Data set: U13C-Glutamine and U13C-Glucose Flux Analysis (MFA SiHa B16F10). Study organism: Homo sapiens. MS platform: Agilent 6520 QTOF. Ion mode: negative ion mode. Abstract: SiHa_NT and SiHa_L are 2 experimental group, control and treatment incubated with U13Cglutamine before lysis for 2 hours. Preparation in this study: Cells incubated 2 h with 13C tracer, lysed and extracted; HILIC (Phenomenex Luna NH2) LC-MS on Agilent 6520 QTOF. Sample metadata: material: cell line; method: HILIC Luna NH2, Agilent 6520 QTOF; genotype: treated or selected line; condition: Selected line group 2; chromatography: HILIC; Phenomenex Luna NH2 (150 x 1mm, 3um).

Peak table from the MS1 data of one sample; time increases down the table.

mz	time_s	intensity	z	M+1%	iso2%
783.649	8	1.1e3	-	-	-
194.939	14	2.6e3	-	-	-
249.031	15	1.9e3	-	-	-
352.854	16	1.4e3	-	-	-
249.028	20	1.7e3	-	-	-
380.903	28	1.2e3	-	-	-
249.036	30	1.8e3	-	-	-
286.913	32	1.7e3	-	-	-
443.126	32	1.2e3	-	-	-
249.034	33	1.8e3	-	-	-
783.653	38	1.5e3	-	-	-
210.928	39	2.4e3	-	-	-
257.924	39	1.4e3	-	-	-
194.932	40	2.7e3	1	16	-
176.928	40	1.1e3	-	-	-
352.858	42	1.1e3	-	-	-
176.981	48	1.6e3	-	-	-
235.181	48	1.3e3	-	-	-
256.237	48	1.2e3	-	-	-
465.170	49	1.6e3	-	-	-
284.264	49	1.4e3	-	-	-
249.030	50	2.0e3	-	-	-
261.057	50	1.1e3	-	-	-
192.069	50	1.1e3	-	-	-
465.159	56	1.7e3	-	-	-
291.097	59	1.1e3	-	-	-
249.030	61	2.0e3	-	-	-
261.059	61	1.1e3	-	-	-
326.030	63	2.8e3	-	-	-
120.038	63	1.8e3	-	-	-
329.092	63	1.1e3	-	-	-
465.166	64	1.7e3	-	-	-
291.100	66	1.3e3	-	-	-
312.906	70	1.5e3	-	-	-
356.995	70	1.5e3	1	39	-
176.982	71	1.5e3	-	-	-
352.857	74	1.3e3	-	-	-
210.927	75	2.4e3	-	-	-
249.033	75	1.8e3	-	-	-
209.069	75	1.4e3	-	-	-
257.923	75	1.2e3	-	-	-
389.308	77	1.6e3	-	-	-
259.921	79	1.1e3	-	-	-
171.138	80	1.2e3	-	-	-
270.879	80	1.1e3	-	-	-
465.165	84	1.7e3	-	-	-
358.879	84	1.1e3	-	-	-
212.077	89	1.1e3	-	-	-
235.179	90	1.2e3	-	-	-
257.925	93	1.4e3	-	-	-
409.242	94	1.3e3	-	-	-
380.905	96	1.3e3	-	-	-
465.159	97	1.8e3	-	-	-
442.135	99	1.5e3	-	-	-
138.018	101	1.0e3	-	-	-
443.130	102	1.9e3	-	-	-
286.100	103	1.1e3	-	-	-
358.878	104	1.2e3	-	-	-
272.102	104	1.1e3	-	-	-
212.075	105	1.1e3	-	-	-
259.920	105	1.1e3	-	-	-
270.880	106	1.2e3	-	-	-
635.209	107	1.1e3	1	53	-
211.077	108	2.2e3	-	-	-
261.057	108	1.4e3	-	-	-
784.665	108	1.4e3	1	61	-
176.930	112	1.4e3	-	-	-
275.108	113	2.5e3	-	-	-
138.938	113	1.2e3	-	-	-
345.091	114	2.7e3	-	-	-
388.133	114	1.3e3	-	-	-
134.973	114	1.2e3	-	-	-
377.183	114	1.1e3	-	-	-
274.052	115	2.5e3	-	-	-
288.909	115	2.1e3	-	-	-
334.144	115	1.5e3	-	-	-
291.100	115	1.4e3	-	-	-
489.290	115	1.2e3	-	-	-
353.138	115	1.1e3	-	-	-
249.038	116	2.8e3	-	-	-
263.006	116	1.5e3	-	-	-
347.096	116	1.4e3	-	-	-
361.191	116	1.3e3	-	-	-
329.093	116	1.2e3	-	-	-
318.148	117	1.8e3	-	-	-
339.036	117	1.3e3	-	-	-
202.054	117	1.2e3	-	-	-
304.062	118	1.9e3	-	-	-
288.068	118	1.7e3	-	-	-
291.105	118	1.4e3	-	-	-
211.074	118	1.1e3	-	-	-
156.947	119	3.3e3	-	-	-
253.021	119	2.7e3	-	-	-
233.924	119	2.4e3	-	-	-
234.923	119	2.2e3	-	-	-
306.074	119	1.3e3	-	-	-
312.986	119	1.2e3	-	-	-
141.017	120	2.9e3	-	-	-
249.034	120	2.6e3	-	-	-
404.229	120	1.3e3	-	-	-
389.122	120	1.2e3	-	-	-
250.072	120	1.1e3	-	-	-
448.261	120	1.1e3	-	-	-
176.983	121	2.3e3	-	-	-
432.262	121	1.7e3	-	-	-
461.285	121	1.3e3	-	-	-
173.076	121	1.2e3	-	-	-
214.914	121	1.0e3	-	-	-
174.058	122	2.1e3	-	-	-
192.070	122	1.8e3	-	-	-
433.286	122	1.7e3	-	-	-
331.105	123	1.4e3	-	-	-
449.283	123	1.2e3	-	-	-
233.048	124	2.0e3	-	-	-
254.958	124	2.0e3	-	-	-
194.938	125	3.2e3	-	-	-
416.268	125	1.6e3	1	44	-
304.065	125	1.4e3	-	-	-
461.291	125	1.3e3	-	-	-
254.906	126	1.2e3	-	-	-
304.170	127	1.2e3	-	-	-
261.127	128	1.1e3	-	-	-
246.939	128	1.1e3	-	-	-
259.111	129	1.6e3	-	-	-
285.045	129	1.4e3	-	-	-
361.187	129	1.4e3	-	-	-
494.300	129	1.2e3	-	-	-
187.973	129	1.2e3	-	-	-
168.962	130	2.2e3	-	-	-
580.354	130	1.2e3	-	-	-
475.297	131	1.4e3	-	-	-
556.326	131	1.2e3	-	-	-
293.055	133	2.1e3	-	-	-
263.098	135	2.8e3	1	26	-
459.301	135	1.4e3	-	-	-
695.316	135	1.2e3	1	54	-
304.166	135	1.1e3	-	-	-
199.093	136	2.4e3	-	-	-
461.284	136	1.5e3	-	-	-
329.154	136	1.5e3	-	-	-
219.175	137	3.3e3	-	-	-
281.054	137	1.9e3	-	-	-
422.326	137	1.5e3	-	-	-
217.036	138	2.5e3	-	-	-
245.078	138	2.1e3	-	-	-
307.190	139	1.6e3	-	-	-
152.931	139	1.2e3	-	-	-
367.025	139	1.2e3	-	-	-
474.224	140	2.9e3	-	-	-
199.090	141	2.7e3	-	-	-
206.163	141	1.2e3	-	-	-
220.052	142	1.8e3	-	-	-
345.281	142	1.6e3	-	-	-
377.158	142	1.2e3	-	-	-
275.109	142	1.1e3	-	-	-
461.358	143	1.3e3	-	-	-
253.215	143	1.1e3	-	-	-
372.128	144	3.6e3	-	-	-
820.642	144	2.0e3	1	51	-
150.933	144	1.8e3	-	-	-
150.936	145	2.3e3	-	-	-
381.160	145	2.1e3	-	-	-
380.165	145	1.2e3	-	-	-
405.302	146	2.8e3	-	-	-
123.011	146	1.9e3	-	-	-
673.251	146	1.3e3	1	60	-
701.587	147	3.4e3	-	-	-
793.307	147	2.2e3	1	59	38
401.325	147	2.0e3	1	42	-
708.648	147	1.6e3	1	57	33
628.518	147	1.3e3	1	53	-
685.596	147	1.3e3	-	-	-
417.327	147	1.3e3	-	-	-
653.533	148	3.2e3	1	60	-
281.248	148	2.5e3	-	-	-
329.284	148	1.9e3	-	-	-
601.232	148	1.5e3	1	38	-
703.579	148	1.4e3	-	-	-
389.305	149	2.7e3	-	-	-
477.357	150	2.8e3	-	-	-
297.046	150	2.4e3	-	-	-
677.547	150	2.3e3	1	56	94
702.588	150	2.2e3	-	-	-
359.123	150	2.2e3	-	-	-
600.234	151	2.8e3	-	-	-
684.603	151	2.5e3	-	-	-
297.049	151	2.5e3	-	-	-
477.352	151	2.2e3	1	51	-
479.177	151	2.1e3	1	39	-
617.480	151	2.1e3	1	50	25
120.040	151	1.8e3	-	-	-
262.121	151	1.4e3	-	-	-
715.596	151	1.4e3	1	62	45
388.814	151	1.1e3	-	-	-
822.642	151	1.1e3	-	-	-
224.029	152	2.3e3	-	-	-
281.105	152	2.3e3	-	-	-
997.014	152	2.3e3	-	-	-
648.629	152	1.9e3	1	47	-
533.391	152	1.9e3	1	49	-
91.023	152	1.8e3	-	-	-
686.602	152	1.6e3	-	-	-
611.357	152	1.5e3	-	-	-
352.854	152	1.1e3	-	-	-
612.363	152	1.1e3	-	-	-
810.682	152	1.1e3	-	-	-
784.665	153	3.1e3	1	58	-
149.008	153	2.9e3	-	-	-
211.129	153	2.9e3	-	-	-
199.093	153	2.8e3	-	-	-
125.035	153	2.2e3	-	-	-
212.080	153	2.0e3	-	-	-
305.011	153	1.8e3	-	-	-
121.041	153	1.6e3	-	-	-
287.000	153	1.5e3	-	-	-
292.892	153	1.5e3	-	-	-
404.153	153	1.4e3	-	-	-
113.027	153	1.3e3	-	-	-
367.238	153	1.2e3	-	-	-
329.218	153	1.1e3	-	-	-
364.975	153	1.1e3	-	-	-
386.818	153	1.1e3	-	-	-
305.009	154	2.2e3	-	-	-
278.172	154	1.4e3	-	-	-
635.209	154	1.1e3	1	51	68
235.180	155	3.3e3	-	-	-
315.203	155	1.1e3	-	-	-
552.338	156	2.7e3	1	52	-
982.998	156	2.1e3	-	-	-
727.994	156	1.2e3	-	-	-
626.344	156	1.2e3	1	49	-
538.349	157	2.7e3	-	-	-
558.350	157	1.7e3	-	-	-
227.091	157	1.6e3	-	-	-
417.073	157	1.4e3	-	-	-
506.327	157	1.2e3	-	-	-
435.249	157	1.2e3	-	-	-
217.036	158	1.9e3	-	-	-
542.336	158	1.2e3	-	-	-
566.376	159	3.2e3	-	-	-
602.344	159	2.7e3	1	43	42
569.362	159	2.5e3	1	55	26
293.054	159	2.4e3	-	-	-
540.354	159	1.9e3	-	-	-
494.353	159	1.8e3	1	48	-
409.240	159	1.6e3	-	-	-
628.359	159	1.4e3	-	-	-
541.342	159	1.2e3	-	-	-
565.365	159	1.1e3	-	-	-
466.328	159	1.1e3	-	-	-
492.344	160	3.0e3	1	36	-
480.313	160	1.8e3	1	47	-
568.369	160	1.5e3	-	-	-
595.373	160	1.3e3	1	46	-
540.349	161	1.7e3	-	-	-
227.085	162	2.0e3	-	-	-
567.367	162	2.0e3	-	-	-
194.080	162	1.2e3	-	-	-
136.051	162	1.1e3	-	-	-
451.149	163	1.8e3	-	-	-
164.035	163	1.5e3	-	-	-
994.938	163	1.3e3	-	-	-
944.938	164	1.2e3	-	-	-
285.043	166	1.8e3	-	-	-
134.047	166	1.5e3	-	-	-
439.146	167	1.9e3	-	-	-
255.087	167	1.6e3	-	-	-
325.029	168	1.4e3	-	-	-
275.106	170	1.3e3	-	-	-
111.019	170	1.2e3	-	-	-
221.186	171	1.1e3	-	-	-
281.054	172	2.0e3	-	-	-
361.007	172	1.7e3	-	-	-
371.135	173	1.7e3	-	-	-
569.208	173	1.1e3	-	-	-
477.100	174	1.5e3	-	-	-
282.038	174	1.5e3	-	-	-
434.143	174	1.1e3	-	-	-
255.088	175	2.0e3	-	-	-
290.056	175	1.5e3	-	-	-
222.050	175	1.4e3	-	-	-
179.057	175	1.1e3	-	-	-
112.051	176	1.9e3	-	-	-
235.181	176	1.2e3	-	-	-
263.097	177	2.9e3	-	-	-
433.139	178	3.2e3	-	-	-
335.224	178	2.1e3	-	-	-
395.255	178	2.1e3	-	-	-
343.118	178	1.6e3	-	-	-
424.228	178	1.5e3	-	-	-
285.046	179	1.8e3	-	-	-
588.438	179	1.8e3	-	-	-
873.536	179	1.8e3	-	-	-
659.510	179	1.3e3	1	46	-
377.269	179	1.2e3	-	-	-
841.508	180	2.5e3	1	67	-
473.281	180	2.4e3	1	41	-
321.209	180	2.3e3	-	-	-
337.206	180	1.9e3	-	-	-
839.494	180	1.4e3	-	-	-
349.238	180	1.3e3	-	-	-
720.532	180	1.2e3	-	-	-
844.521	181	1.7e3	-	-	-
409.272	181	1.6e3	-	-	-
351.220	181	1.3e3	-	-	-
871.527	182	3.5e3	1	56	-
614.454	182	3.3e3	1	43	-
325.029	182	1.1e3	-	-	-
817.505	183	2.7e3	1	56	-
404.143	183	2.1e3	-	-	-
775.569	183	2.1e3	-	-	-
282.105	183	1.1e3	-	-	-
425.261	184	1.3e3	-	-	-
177.041	184	1.2e3	-	-	-
407.155	184	1.1e3	-	-	-
250.144	185	2.1e3	-	-	-
843.518	185	2.1e3	-	-	-
791.491	185	2.0e3	1	56	-
686.530	186	1.2e3	-	-	-
774.570	187	3.2e3	-	-	-
367.213	187	1.7e3	-	-	-
344.135	187	1.2e3	-	-	-
793.502	188	2.6e3	1	66	-
845.532	188	2.2e3	-	-	-
399.116	188	1.6e3	-	-	-
348.134	188	1.6e3	-	-	-
847.539	188	1.2e3	-	-	-
344.127	188	1.1e3	-	-	-
366.109	189	2.9e3	-	-	-
528.304	189	2.8e3	-	-	-
660.843	189	2.5e3	1	28	68
685.527	189	2.3e3	-	-	-
340.203	189	2.1e3	-	-	-
746.549	189	2.0e3	-	-	-
317.120	189	1.2e3	-	-	-
309.174	190	2.7e3	-	-	-
353.200	190	2.2e3	-	-	-
208.070	190	1.7e3	-	-	-
531.316	190	1.1e3	-	-	-
368.116	191	2.9e3	-	-	-
462.299	191	2.8e3	-	-	-
493.342	191	2.4e3	-	-	-
259.112	191	2.3e3	-	-	-
279.163	191	2.3e3	-	-	-
463.294	191	1.9e3	-	-	-
397.228	191	1.4e3	-	-	-
846.534	191	1.4e3	-	-	-
836.547	191	1.3e3	-	-	-
343.119	191	1.1e3	-	-	-
503.289	192	2.7e3	-	-	-
529.306	192	2.6e3	-	-	-
281.106	192	2.4e3	-	-	-
795.518	192	2.3e3	1	80	-
286.999	192	2.1e3	-	-	-
468.308	192	1.3e3	-	-	-
530.316	192	1.3e3	-	-	-
569.210	192	1.2e3	-	-	-
366.028	193	1.4e3	-	-	-
799.525	193	1.4e3	-	-	-
439.289	193	1.2e3	-	-	-
602.453	193	1.1e3	-	-	-
848.543	193	1.1e3	1	80	-
567.200	194	3.0e3	-	-	-
437.280	194	1.8e3	1	35	-
222.052	194	1.4e3	-	-	-
495.335	194	1.2e3	-	-	-
673.518	194	1.1e3	-	-	-
452.277	195	2.7e3	1	40	-
350.146	195	1.3e3	-	-	-
847.551	195	1.2e3	-	-	-
282.034	195	1.1e3	-	-	-
283.092	196	1.8e3	-	-	-
227.200	196	1.7e3	-	-	-
750.555	196	1.4e3	1	64	-
275.106	196	1.3e3	-	-	-
225.072	196	1.1e3	-	-	-
315.121	197	2.6e3	-	-	-
572.217	197	2.3e3	-	-	-
183.013	197	1.7e3	-	-	-
481.308	198	3.0e3	1	37	-
217.036	198	2.7e3	-	-	-
256.235	198	1.1e3	-	-	-
245.090	199	1.8e3	-	-	-
143.032	199	1.1e3	-	-	-
560.214	199	1.1e3	-	-	-
152.002	200	2.6e3	-	-	-
120.986	200	2.1e3	-	-	-
566.209	200	1.7e3	-	-	-
265.093	200	1.4e3	-	-	-
370.131	200	1.4e3	-	-	-
563.227	200	1.3e3	-	-	-
797.528	201	2.2e3	-	-	-
290.052	201	1.3e3	-	-	-
156.077	202	1.4e3	-	-	-
419.150	202	1.3e3	1	38	-
287.000	203	2.4e3	-	-	-
364.977	203	1.4e3	-	-	-
483.120	204	1.8e3	-	-	-
227.200	204	1.7e3	-	-	-
305.010	205	3.2e3	-	-	-
